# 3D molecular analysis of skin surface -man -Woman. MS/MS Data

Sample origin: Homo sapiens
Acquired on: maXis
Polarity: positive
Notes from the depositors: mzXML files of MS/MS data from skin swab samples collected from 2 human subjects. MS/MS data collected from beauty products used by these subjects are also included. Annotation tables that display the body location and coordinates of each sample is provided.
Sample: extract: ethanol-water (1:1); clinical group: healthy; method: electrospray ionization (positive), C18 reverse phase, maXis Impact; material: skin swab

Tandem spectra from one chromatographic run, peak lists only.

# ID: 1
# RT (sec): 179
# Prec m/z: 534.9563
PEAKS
533.1476[100.00]
284.7297[62.35]
165.9289[59.13]
265.0739[55.91]
91.0521[50.54]
375.1438[49.46]
401.1697[49.46]
402.1708[49.46]
225.1186[47.31]
339.1804[46.24]
129.1046[45.17]
205.1583[45.17]
279.1394[44.09]
485.2621[44.09]
199.0615[41.94]
325.1447[41.94]
373.2298[41.94]
475.5309[41.94]
END

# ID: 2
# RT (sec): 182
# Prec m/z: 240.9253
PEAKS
181.0150[100.00]
207.1326[80.67]
181.0455[61.38]
160.0726[59.62]
216.9676[57.87]
237.9722[57.87]
205.0129[52.61]
159.0621[50.85]
205.0841[43.84]
173.9288[38.58]
181.8862[28.06]
167.0844[21.04]
225.1484[21.04]
END

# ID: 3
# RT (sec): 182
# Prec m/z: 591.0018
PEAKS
568.6515[100.00]
436.0401[84.75]
175.0882[83.02]
225.0738[79.64]
509.7719[79.64]
238.9771[77.95]
255.1629[77.95]
459.2841[74.57]
415.1932[71.19]
441.2752[69.50]
301.1109[67.81]
333.1816[67.81]
473.9654[67.81]
167.0664[62.70]
186.1596[62.70]
587.9566[62.70]
117.0924[61.01]
129.9517[61.01]
END

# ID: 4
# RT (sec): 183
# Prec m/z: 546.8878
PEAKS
484.0135[100.00]
517.4934[93.76]
526.9802[93.76]
137.0576[89.07]
450.1444[89.07]
189.1037[82.83]
216.0891[82.83]
399.0201[81.27]
533.3265[78.15]
202.9012[76.54]
296.1485[74.97]
430.6753[73.41]
308.1515[71.85]
323.2383[70.29]
471.4775[70.29]
459.1786[65.61]
509.0084[65.61]
311.3177[64.05]
END

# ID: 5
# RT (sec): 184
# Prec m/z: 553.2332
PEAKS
181.0511[100.00]
267.1552[98.08]
343.1055[74.28]
344.1093[57.16]
245.0948[56.20]
402.1721[52.40]
96.9496[50.48]
199.8513[50.48]
269.1720[50.48]
283.1368[47.64]
298.1278[47.64]
537.0003[47.64]
538.3201[47.64]
287.0919[46.68]
182.0526[45.72]
129.1059[44.76]
133.1081[44.76]
355.1834[44.76]
END

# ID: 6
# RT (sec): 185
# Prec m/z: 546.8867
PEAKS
285.1367[100.00]
417.6784[61.70]
115.9710[51.40]
493.1848[42.99]
303.1240[41.14]
138.0667[40.19]
366.9966[36.46]
138.1088[34.58]
305.1404[34.58]
545.1565[34.58]
409.3380[32.71]
427.0359[32.71]
474.0085[32.71]
545.2175[31.78]
348.1708[29.91]
203.1109[28.03]
406.8374[25.23]
526.5322[25.23]
END

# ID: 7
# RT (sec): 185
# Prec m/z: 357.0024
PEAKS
250.1529[100.00]
341.1033[55.75]
349.1841[53.85]
123.1134[51.91]
251.0784[51.91]
261.0390[50.00]
155.1087[49.03]
245.1508[48.06]
318.0780[48.06]
346.7130[47.09]
256.0886[46.15]
300.0515[46.15]
339.1829[46.15]
283.2672[45.18]
280.2241[43.24]
323.1809[43.24]
202.1103[42.31]
355.2544[42.31]
END

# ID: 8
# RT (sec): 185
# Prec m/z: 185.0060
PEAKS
97.9711[100.00]
122.1108[85.49]
183.0662[82.24]
116.9718[79.05]
141.9644[72.58]
165.0967[72.58]
169.0891[64.51]
144.0008[58.07]
123.0813[54.85]
163.9353[53.22]
181.9263[50.00]
139.9909[48.37]
145.1014[48.37]
79.0159[25.80]
END

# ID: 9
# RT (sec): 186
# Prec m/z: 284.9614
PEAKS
248.2483[100.00]
266.2543[83.36]
214.0867[81.48]
228.9747[81.48]
225.0975[75.98]
132.0545[72.25]
206.2455[72.25]
101.0580[68.52]
115.0577[68.52]
185.0723[66.68]
283.1497[66.68]
91.0596[64.83]
93.0645[64.83]
225.9552[61.14]
227.1234[61.14]
247.0301[61.14]
115.0769[55.57]
235.1306[55.57]
END

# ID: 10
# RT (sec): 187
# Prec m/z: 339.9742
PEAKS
329.6933[100.00]
329.1811[72.36]
263.1525[64.75]
307.1216[50.46]
137.0673[48.58]
261.0808[48.58]
279.0826[48.58]
330.1804[45.70]
153.0682[44.74]
233.9186[43.82]
118.9169[41.90]
337.1694[41.90]
254.1470[40.94]
294.1345[40.94]
120.0829[39.98]
267.0505[39.05]
173.0793[38.10]
316.9467[38.10]
END

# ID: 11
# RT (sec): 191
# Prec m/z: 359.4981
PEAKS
351.7009[100.00]
351.2001[73.19]
166.0905[38.57]
177.1112[35.94]
319.0695[35.94]
341.2141[35.30]
289.1899[33.33]
211.0955[32.03]
179.0711[30.71]
300.0830[30.71]
340.7069[30.71]
357.0952[30.71]
254.1468[30.05]
223.0721[29.42]
308.1063[29.42]
248.0982[28.76]
144.0679[28.10]
232.1327[28.10]
END

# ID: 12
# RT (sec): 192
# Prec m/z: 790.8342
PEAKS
603.2031[100.00]
606.2263[37.57]
440.1766[35.03]
605.2086[35.03]
292.0838[34.40]
403.0813[33.76]
788.7799[31.20]
135.0969[30.57]
267.1516[29.30]
152.8297[28.66]
453.1008[28.03]
527.3230[28.03]
295.1118[26.76]
491.0618[26.76]
736.1978[26.76]
599.2795[25.49]
604.2123[24.84]
227.0597[24.21]
END
